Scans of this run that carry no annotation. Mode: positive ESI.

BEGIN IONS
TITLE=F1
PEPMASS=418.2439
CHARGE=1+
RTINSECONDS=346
112.0644 25
123.0805 66
123.1180 37
144.8569 23
217.1365 21
307.1089 42
323.7998 28
327.3009 30
331.3011 35
359.1500 31
359.1898 22
360.8390 100
361.2671 30
401.3067 46
413.3408 29
413.4056 27
END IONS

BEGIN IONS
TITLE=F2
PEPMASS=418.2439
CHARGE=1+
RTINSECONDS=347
112.1400 5
123.1121 7
289.2819 4
293.2056 5
305.2556 6
319.2840 5
331.3312 10
355.2441 4
359.2304 21
361.2489 8
363.1872 33
373.3645 11
375.2000 9
383.3351 10
384.2761 11
400.3247 6
401.2906 100
402.2444 32
END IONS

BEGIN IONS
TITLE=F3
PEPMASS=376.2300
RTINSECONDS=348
97.0777 13
99.0737 40
111.0381 7
113.0093 8
115.0497 6
123.1504 7
127.1511 6
153.1496 5
155.1476 5
157.0401 47
169.1684 7
299.1621 6
301.1724 4
316.2987 8
317.2496 5
341.2162 27
358.3842 27
359.2133 100
END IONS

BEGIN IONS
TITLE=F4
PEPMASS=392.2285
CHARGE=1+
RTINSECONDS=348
97.1053 11
99.0659 23
101.0974 8
111.0658 9
113.0404 19
115.1351 12
123.1261 12
125.0949 8
141.1593 8
157.0685 24
332.2518 8
341.1815 8
346.4245 8
348.2999 9
357.2310 37
373.3902 13
374.2451 69
375.1899 100
END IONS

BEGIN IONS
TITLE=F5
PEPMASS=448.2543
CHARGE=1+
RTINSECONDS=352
99.0470 18
109.1099 14
111.1053 10
113.0351 16
115.0877 19
123.1485 20
125.1282 10
141.1075 20
157.1545 15
169.1901 27
204.1658 10
318.2153 35
371.2803 14
403.3145 19
413.2239 35
429.4943 14
430.4136 48
431.2461 100
END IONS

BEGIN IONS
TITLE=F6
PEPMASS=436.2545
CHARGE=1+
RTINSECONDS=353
97.0243 18
99.0418 31
111.0171 13
113.0433 17
123.0863 16
141.0737 11
157.0965 24
306.1510 11
373.1654 12
376.2402 18
378.2926 12
380.2003 12
400.3821 14
401.2347 29
417.3492 40
418.3040 100
419.2012 60
427.9301 15
END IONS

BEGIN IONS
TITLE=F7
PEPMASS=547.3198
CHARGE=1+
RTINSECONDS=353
123.1276 6
359.3726 6
362.3301 6
417.1786 35
433.3092 7
447.3568 8
459.4455 12
469.3918 5
487.2204 33
489.3505 16
501.3717 9
503.2504 13
511.4573 10
512.3911 16
528.7134 26
529.4335 100
530.3754 81
538.3663 19
END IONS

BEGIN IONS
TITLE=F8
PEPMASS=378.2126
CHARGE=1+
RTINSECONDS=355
97.0696 33
99.0755 67
101.0943 28
111.1231 36
113.0794 32
115.0600 49
123.0974 33
125.0424 17
139.0555 15
141.1866 25
155.0509 22
157.0210 41
248.1552 38
290.2005 15
318.1630 16
343.2980 15
360.2758 62
361.2250 100
END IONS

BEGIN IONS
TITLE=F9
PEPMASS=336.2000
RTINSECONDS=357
97.0642 50
123.0803 79
128.9965 34
164.1078 50
164.1298 32
167.1589 30
179.1070 48
222.1492 75
234.0126 35
266.8875 36
277.7466 33
280.7672 32
291.2296 31
318.2128 100
319.8470 34
332.0909 37
END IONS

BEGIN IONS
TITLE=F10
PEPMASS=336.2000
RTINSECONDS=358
97.0442 5
101.0866 9
109.1481 6
113.1302 6
115.0757 11
123.1339 7
131.1062 5
157.1302 9
182.8044 5
222.1241 10
276.0753 8
278.2125 6
282.2922 4
290.2750 8
294.2529 6
300.3043 8
318.2410 100
319.1422 32
END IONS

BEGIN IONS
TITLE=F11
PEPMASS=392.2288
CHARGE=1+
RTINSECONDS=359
97.0629 21
99.0048 22
101.1116 10
113.1251 29
115.1413 13
149.0524 18
157.1195 31
219.2300 10
262.1208 11
280.2205 11
329.2465 9
332.2134 15
334.2264 13
346.1920 10
357.1562 42
373.4626 20
374.3294 89
375.1752 100
END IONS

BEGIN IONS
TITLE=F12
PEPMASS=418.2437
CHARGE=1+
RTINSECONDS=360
169.1433 5
275.2596 6
288.9872 5
319.1853 5
331.3201 12
345.3135 6
359.2321 17
361.2562 14
363.1730 54
373.3207 16
375.2653 5
377.3059 7
383.3071 16
384.2550 10
391.2981 6
400.4250 8
401.3377 100
402.2834 32
END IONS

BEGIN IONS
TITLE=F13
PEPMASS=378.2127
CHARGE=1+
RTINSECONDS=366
97.1141 50
101.1125 22
111.1517 14
113.0629 28
123.1409 27
137.0093 15
139.0847 10
155.1530 11
157.1187 33
171.1868 10
248.2452 35
318.1782 18
320.2609 9
342.2562 13
343.1082 13
359.3831 10
360.2758 100
361.2252 45
END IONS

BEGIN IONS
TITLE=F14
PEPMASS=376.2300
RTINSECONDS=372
97.0831 12
99.0568 33
111.0589 11
113.1310 15
115.1466 7
123.0660 8
127.1211 5
141.0405 4
157.0699 43
169.1286 10
171.0452 4
299.2034 7
301.0764 4
316.2329 4
318.3697 6
341.1879 28
358.3350 35
359.1581 100
END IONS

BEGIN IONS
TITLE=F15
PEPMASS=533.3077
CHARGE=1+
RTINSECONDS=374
195.1483 7
403.3277 26
433.2716 13
445.2435 15
457.3124 8
459.3197 11
473.2483 38
474.0061 8
475.2758 20
477.2711 7
487.4866 12
489.3124 9
497.3740 14
498.3197 16
514.7731 19
515.4423 100
516.3738 39
524.8655 51
END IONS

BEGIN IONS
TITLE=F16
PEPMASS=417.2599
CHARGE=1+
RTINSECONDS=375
99.1148 10
111.1319 4
113.0751 6
123.0827 10
125.1597 4
139.1559 4
141.0174 5
157.0143 9
169.0427 4
288.1698 5
341.1048 12
355.3096 4
358.1833 6
367.3055 5
382.1817 5
383.1963 20
400.2049 29
401.2284 100
END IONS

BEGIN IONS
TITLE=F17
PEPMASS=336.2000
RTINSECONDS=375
97.0652 34
99.0442 36
101.0588 31
109.1011 27
130.1438 36
164.1074 50
218.1523 59
236.8776 26
271.0944 28
318.2072 100
333.0194 27
END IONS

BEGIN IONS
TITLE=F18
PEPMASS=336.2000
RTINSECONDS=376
97.0925 6
99.0514 8
112.9772 10
115.1340 11
123.0606 8
137.1348 6
164.0124 9
222.1978 11
248.2513 8
274.2543 7
276.1086 12
278.1544 5
290.3096 6
300.1713 13
301.2665 9
308.0725 8
318.1708 100
319.1784 23
END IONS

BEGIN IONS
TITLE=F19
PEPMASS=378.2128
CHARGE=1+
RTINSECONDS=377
101.1264 42
109.0887 18
113.0484 45
123.1424 32
131.0839 16
141.0797 17
142.1501 15
157.0701 50
159.1744 12
169.1489 14
171.2162 15
231.1711 19
248.1928 38
318.2278 11
320.3089 16
343.3302 17
360.2876 100
361.2780 63
END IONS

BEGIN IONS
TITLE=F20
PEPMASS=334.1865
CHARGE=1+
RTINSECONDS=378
97.1195 19
99.1041 26
101.0515 26
109.1392 15
113.1233 27
115.1290 22
123.1181 13
149.1455 18
155.1284 13
157.0278 14
167.0953 19
169.1003 42
171.1036 25
274.1308 17
288.2716 11
299.2069 22
316.1933 80
317.1543 100
END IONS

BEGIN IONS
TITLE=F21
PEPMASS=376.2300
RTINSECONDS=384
99.0523 36
101.0920 5
109.1488 8
111.1360 11
113.0718 13
115.1412 9
123.1262 8
141.0399 7
157.0695 46
169.1708 7
299.1792 6
301.2085 5
313.2644 6
316.2305 12
331.2371 5
341.2014 41
358.4153 38
359.2209 100
END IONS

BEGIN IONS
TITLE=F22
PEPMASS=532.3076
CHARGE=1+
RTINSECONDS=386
345.2296 6
403.2303 16
419.3147 8
433.1895 6
445.2156 15
471.4567 9
473.2758 37
475.3157 19
477.2824 9
487.4896 10
489.2345 13
497.4921 11
498.2958 19
515.3397 100
516.2842 45
521.9467 7
524.8367 35
527.5288 7
END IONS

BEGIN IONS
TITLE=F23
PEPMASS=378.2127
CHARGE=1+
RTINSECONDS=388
95.0744 8
97.1084 20
99.0352 36
101.0545 11
111.1230 14
113.0852 25
114.9904 26
124.8821 8
141.1333 13
157.0157 22
171.2075 8
248.1608 22
290.2954 9
318.3333 9
343.2595 11
360.2888 48
361.2546 45
378.2126 100
END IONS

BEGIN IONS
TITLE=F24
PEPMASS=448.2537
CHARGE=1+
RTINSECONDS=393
97.0633 13
99.0426 21
109.1441 16
113.1037 11
115.0854 14
123.1439 21
141.0876 32
157.0861 18
169.0692 32
289.3568 11
290.2610 21
301.2656 12
318.1833 42
403.2814 20
413.3402 36
429.2812 19
430.4309 61
431.2883 100
END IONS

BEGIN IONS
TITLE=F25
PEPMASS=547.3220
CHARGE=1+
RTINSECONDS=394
341.2534 6
357.1988 4
361.2488 5
417.1626 18
447.3631 5
459.2883 8
473.2948 8
485.4762 7
487.2633 22
489.3949 11
501.4605 9
503.4483 11
511.4090 10
512.3828 12
528.7098 25
529.4548 100
530.4450 67
538.1977 6
END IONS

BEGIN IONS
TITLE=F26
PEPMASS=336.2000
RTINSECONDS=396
101.0602 41
113.0589 37
118.9113 31
118.9692 27
123.0813 70
131.0708 49
138.0929 31
204.1392 45
222.1490 63
318.2089 100
318.2431 69
END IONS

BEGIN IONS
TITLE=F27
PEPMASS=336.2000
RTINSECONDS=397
97.0669 6
111.1333 6
113.0537 6
115.1002 11
123.1656 8
131.1343 8
157.0172 6
206.2570 7
222.1704 10
248.2242 11
276.2238 12
277.2290 6
278.2935 10
292.2255 6
294.2133 6
301.2831 10
318.2557 100
319.2237 29
END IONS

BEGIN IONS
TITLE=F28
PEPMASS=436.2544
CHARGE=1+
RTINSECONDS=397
97.0668 17
99.0154 28
101.0837 11
111.0780 10
113.1098 16
123.0548 16
157.0483 21
306.3116 13
373.4455 14
376.2740 17
377.2466 20
378.3197 16
380.2565 10
400.3435 13
401.2180 22
417.2985 39
418.3482 100
419.2220 74
END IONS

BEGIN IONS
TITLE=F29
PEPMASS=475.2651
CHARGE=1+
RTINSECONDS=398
99.0945 4
111.1473 4
113.0670 7
123.0893 9
157.0172 5
346.2555 13
399.2488 6
401.2875 5
413.3387 3
416.2836 5
419.2491 4
420.2455 14
425.3527 3
440.4986 3
441.2633 16
457.3736 15
458.3583 23
459.2876 100
END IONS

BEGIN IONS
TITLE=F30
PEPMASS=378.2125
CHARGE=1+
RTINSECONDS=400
99.0575 73
111.0950 36
113.0678 27
115.1537 41
123.1426 26
131.1650 9
137.1739 9
141.1099 27
153.1645 16
157.0397 33
159.1482 10
248.2888 35
318.1927 13
320.3496 10
327.3124 11
343.2475 20
360.2704 100
361.2282 78
END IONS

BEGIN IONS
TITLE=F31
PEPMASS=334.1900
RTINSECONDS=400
99.0859 20
113.0699 37
115.1379 39
139.1653 11
141.1609 23
149.1075 24
155.1454 12
157.1008 30
164.1867 10
167.1108 10
169.2130 26
171.0637 40
204.1285 18
271.2375 18
298.3349 11
299.2867 18
316.3347 97
317.2543 100
END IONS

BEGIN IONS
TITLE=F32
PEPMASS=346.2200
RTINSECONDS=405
99.1312 4
101.1324 2
111.0577 3
113.1550 7
123.1029 3
211.1540 3
219.2291 2
227.2657 3
269.1960 3
271.1570 2
283.2737 3
286.2813 2
295.3008 7
300.2535 2
301.1474 4
311.2441 5
328.1711 20
329.1832 100
END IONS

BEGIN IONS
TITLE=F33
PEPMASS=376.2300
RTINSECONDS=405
99.0157 41
101.0528 5
111.0695 7
113.0194 9
115.0435 6
123.1531 9
127.1051 5
140.9447 6
157.0378 43
169.2014 8
171.1927 4
298.9681 9
301.1454 5
313.1351 4
316.1632 6
317.1475 5
341.1090 35
359.1940 100
END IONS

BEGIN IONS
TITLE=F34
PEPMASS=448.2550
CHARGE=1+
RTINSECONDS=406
109.1054 15
113.1252 13
115.0774 15
141.1692 31
142.1782 16
157.1485 15
169.0920 28
187.1686 10
204.1784 11
289.3084 16
290.2323 27
318.2878 34
371.2511 17
403.3538 21
413.2524 31
429.3751 17
430.4103 63
431.3184 100
END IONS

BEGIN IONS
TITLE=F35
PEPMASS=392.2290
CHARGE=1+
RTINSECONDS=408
97.0773 16
99.0312 21
113.1057 29
115.0031 16
123.0851 10
127.0904 10
149.0180 11
157.0574 22
280.1630 11
332.1761 16
346.3247 12
356.2353 14
357.1504 23
364.3909 10
373.2599 22
374.3314 100
375.1868 79
384.3458 9
END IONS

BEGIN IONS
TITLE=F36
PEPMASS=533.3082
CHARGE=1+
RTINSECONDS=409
343.3055 8
403.2874 17
433.2452 11
445.4243 13
457.3550 10
459.4005 7
471.3274 8
473.3986 34
475.3932 22
477.3483 5
487.2992 14
489.2339 8
497.3587 12
498.2902 11
515.3872 100
516.3401 29
521.9173 8
524.8318 37
END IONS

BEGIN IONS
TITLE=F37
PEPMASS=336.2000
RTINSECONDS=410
97.0638 49
99.0189 47
123.0805 66
124.8364 43
164.9662 46
179.1060 55
202.2377 45
204.1363 56
209.1865 39
222.1487 85
318.2067 91
318.2438 100
END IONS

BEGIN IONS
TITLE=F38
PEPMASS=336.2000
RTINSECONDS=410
97.0740 10
123.1164 13
137.0851 8
138.0211 5
157.0632 5
164.1177 6
206.1657 6
218.1709 6
222.1244 9
248.2177 5
274.0812 5
276.1852 10
278.1917 8
294.1170 5
300.1935 14
301.3515 11
318.2126 100
319.2148 37
END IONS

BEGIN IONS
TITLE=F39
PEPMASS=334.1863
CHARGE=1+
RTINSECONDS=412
99.0452 39
101.0317 30
111.1295 12
113.1271 30
123.1284 16
141.1856 14
149.1797 24
157.1835 23
167.0701 18
169.1526 16
171.1821 50
250.2589 12
274.2198 14
276.1843 15
298.1080 13
299.1254 36
316.2414 100
317.2071 96
END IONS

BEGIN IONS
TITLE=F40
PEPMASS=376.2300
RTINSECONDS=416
97.0804 12
99.0305 35
109.0997 6
111.1333 9
113.0204 10
115.0351 6
123.0712 9
125.0683 7
141.0887 8
157.1513 52
299.1846 9
313.2094 6
316.1965 14
331.2647 6
341.0870 43
357.3677 5
358.3037 31
359.1843 100
END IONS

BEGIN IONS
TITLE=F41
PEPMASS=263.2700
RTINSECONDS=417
123.1229 3
132.0949 100
146.1037 3
203.1989 3
205.1035 3
217.1337 5
221.1401 2
227.2331 2
245.2051 42
246.1694 3
END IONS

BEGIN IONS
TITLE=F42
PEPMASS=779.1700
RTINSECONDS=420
554.0535 10
598.0038 3
642.1359 10
649.4410 5
686.0469 23
718.5211 3
719.4940 3
730.0882 4
760.5574 5
762.0669 100
END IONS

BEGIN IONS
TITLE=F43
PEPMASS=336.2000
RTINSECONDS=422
97.1084 9
109.0906 7
115.1332 12
123.1403 14
137.0970 6
141.0733 6
164.1478 9
218.2469 8
222.1669 9
248.1773 11
269.2848 7
276.1773 8
278.1436 7
292.0800 7
300.2792 11
301.1236 9
318.1755 100
319.2254 32
END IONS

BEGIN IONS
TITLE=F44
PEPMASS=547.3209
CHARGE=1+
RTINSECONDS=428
359.2501 4
405.1822 4
417.2317 15
447.3147 5
459.2937 14
471.4910 4
473.3722 5
485.5270 8
487.3169 19
489.2041 14
501.3177 6
503.3291 7
511.4004 11
512.3731 7
529.3793 100
530.3730 64
531.0178 4
538.6014 8
END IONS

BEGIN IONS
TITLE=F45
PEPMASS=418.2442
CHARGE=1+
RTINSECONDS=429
123.0969 7
127.1647 6
149.1612 4
275.2028 9
293.2244 3
319.2624 4
331.3089 18
345.1195 5
357.4335 6
359.2853 9
361.2708 12
363.1914 56
373.3014 14
375.2701 5
383.2514 13
384.2987 6
401.2872 100
402.2982 23
END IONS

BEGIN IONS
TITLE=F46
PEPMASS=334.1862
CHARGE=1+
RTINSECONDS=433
99.0740 19
101.0624 24
109.1192 9
113.1460 17
115.0457 22
141.1587 11
149.0487 15
157.0292 20
169.1388 28
171.1582 23
183.2182 9
187.1861 12
215.1165 10
274.1870 11
292.2866 9
299.2196 13
316.2850 54
317.1433 100
END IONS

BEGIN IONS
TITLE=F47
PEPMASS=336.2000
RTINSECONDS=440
97.0347 10
115.1131 8
164.2131 8
192.2241 6
206.0939 4
222.0491 6
248.2699 4
258.1957 4
274.2285 4
276.3376 10
277.1968 6
290.2602 6
292.1573 5
294.2305 4
300.1993 9
301.1798 7
318.2192 100
319.2577 41
END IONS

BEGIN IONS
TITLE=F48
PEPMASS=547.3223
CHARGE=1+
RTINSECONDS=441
285.0884 5
343.2082 4
417.3337 25
447.3185 5
459.3364 16
470.2434 5
471.2677 4
473.1528 7
485.4966 10
487.2494 24
489.3582 12
503.2211 7
511.3886 9
512.2662 7
528.5443 19
529.4009 100
530.3318 51
538.4883 10
END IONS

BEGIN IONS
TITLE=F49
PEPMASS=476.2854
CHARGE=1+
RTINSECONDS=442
123.0279 5
319.2203 5
347.2534 6
363.2363 7
377.2016 8
389.4023 7
403.3013 5
415.3221 10
417.1979 21
419.1982 12
421.2749 11
431.4774 6
441.2458 15
442.3181 6
458.4483 10
459.3381 100
460.2008 43
468.8248 8
END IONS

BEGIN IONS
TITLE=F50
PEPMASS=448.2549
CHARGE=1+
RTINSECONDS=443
99.0733 28
109.1335 13
113.0419 13
115.0801 19
123.1595 18
157.1165 13
169.1093 28
187.1589 9
289.1474 19
290.2304 32
318.2309 39
371.2954 17
397.2246 9
403.4172 14
413.3286 31
430.4896 55
431.2499 100
439.8887 14
END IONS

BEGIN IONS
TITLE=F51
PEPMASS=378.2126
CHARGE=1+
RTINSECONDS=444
85.0971 15
95.1127 21
97.0978 59
99.1132 92
109.0672 24
113.1207 49
123.1313 61
141.0628 28
157.1114 49
171.1529 16
196.1054 16
248.2337 40
318.1475 17
320.2254 17
342.3920 15
343.1954 19
360.3374 100
361.2334 95
END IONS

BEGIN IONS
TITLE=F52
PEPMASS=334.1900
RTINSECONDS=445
97.0531 25
99.1320 14
101.0739 30
111.1202 12
113.0754 20
115.1393 28
123.1631 15
149.1721 11
157.1035 17
167.0534 15
169.1487 20
171.0654 39
215.2044 12
271.2425 11
274.0506 12
299.2853 17
316.1704 70
317.2155 100
END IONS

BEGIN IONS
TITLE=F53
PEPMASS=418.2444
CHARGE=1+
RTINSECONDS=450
195.1372 5
233.2128 4
275.1806 8
277.3242 4
319.3049 6
331.3126 15
357.3178 5
359.2948 25
361.3159 8
363.1778 45
373.3680 10
377.3408 6
383.2865 15
384.2405 9
400.4659 9
401.3895 100
402.3759 32
410.8141 4
END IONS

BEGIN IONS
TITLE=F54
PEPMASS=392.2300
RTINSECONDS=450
97.0739 16
99.1158 28
113.0126 28
115.1266 11
123.0172 20
149.0753 19
150.0436 12
157.0514 25
262.1643 13
280.1594 20
329.2560 11
332.1169 24
334.1788 12
356.3184 16
357.1470 42
364.1407 12
374.3034 100
375.1664 99
END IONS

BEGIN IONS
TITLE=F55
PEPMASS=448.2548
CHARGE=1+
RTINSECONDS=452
99.1192 22
111.0722 14
115.1271 16
123.1323 15
141.1304 40
142.1539 12
157.0463 13
169.0423 31
289.2802 22
290.2516 36
318.2456 38
371.1986 15
403.4191 18
413.2786 31
429.4738 19
430.3880 50
431.2728 100
440.0258 13
END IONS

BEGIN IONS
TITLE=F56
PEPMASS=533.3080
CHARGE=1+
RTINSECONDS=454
343.2750 8
403.2796 26
419.2921 13
433.4074 8
445.1759 19
457.4008 7
459.3430 7
473.2702 34
474.1082 7
475.2848 26
487.4879 10
489.3737 11
497.4005 9
498.3487 11
514.5079 12
515.4236 100
516.3399 28
524.7990 44
END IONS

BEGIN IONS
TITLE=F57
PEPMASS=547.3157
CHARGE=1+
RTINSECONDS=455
361.1549 7
417.3087 18
433.3885 7
459.2060 15
471.4313 9
473.0861 7
485.4378 7
486.7404 7
487.3612 16
489.2954 16
501.4972 10
503.2359 12
511.2978 10
512.3671 12
528.7504 19
529.4441 100
530.3057 48
538.6569 7
END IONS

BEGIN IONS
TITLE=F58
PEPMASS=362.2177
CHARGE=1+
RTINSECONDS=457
97.1144 16
99.1389 21
113.1340 19
115.1520 13
123.1381 17
141.1724 4
157.0933 18
181.1691 10
211.2227 4
232.1643 8
248.1808 4
259.2217 6
286.9903 6
302.3104 8
311.2100 7
327.1848 15
344.2437 29
345.2918 100
END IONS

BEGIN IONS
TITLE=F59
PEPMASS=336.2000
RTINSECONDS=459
99.0441 40
115.0748 40
123.0800 49
138.0921 53
175.1499 40
187.0697 34
187.1703 33
204.1384 76
216.9617 31
217.7756 32
222.1498 40
287.7773 35
302.2071 31
318.2121 100
319.3025 38
END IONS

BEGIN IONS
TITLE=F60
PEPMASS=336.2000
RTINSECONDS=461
97.1154 13
113.1363 7
115.1570 10
123.0129 9
141.1499 7
187.1074 6
206.1558 6
222.1929 7
226.2075 6
248.1672 8
258.1175 5
276.1134 6
278.2325 12
294.1432 8
300.3597 13
301.2614 16
318.1924 100
319.2120 51
END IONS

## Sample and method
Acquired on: LTQ Velos ETD
Method: LC-MS/MS lipidomics positive mode
Run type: blank
Study: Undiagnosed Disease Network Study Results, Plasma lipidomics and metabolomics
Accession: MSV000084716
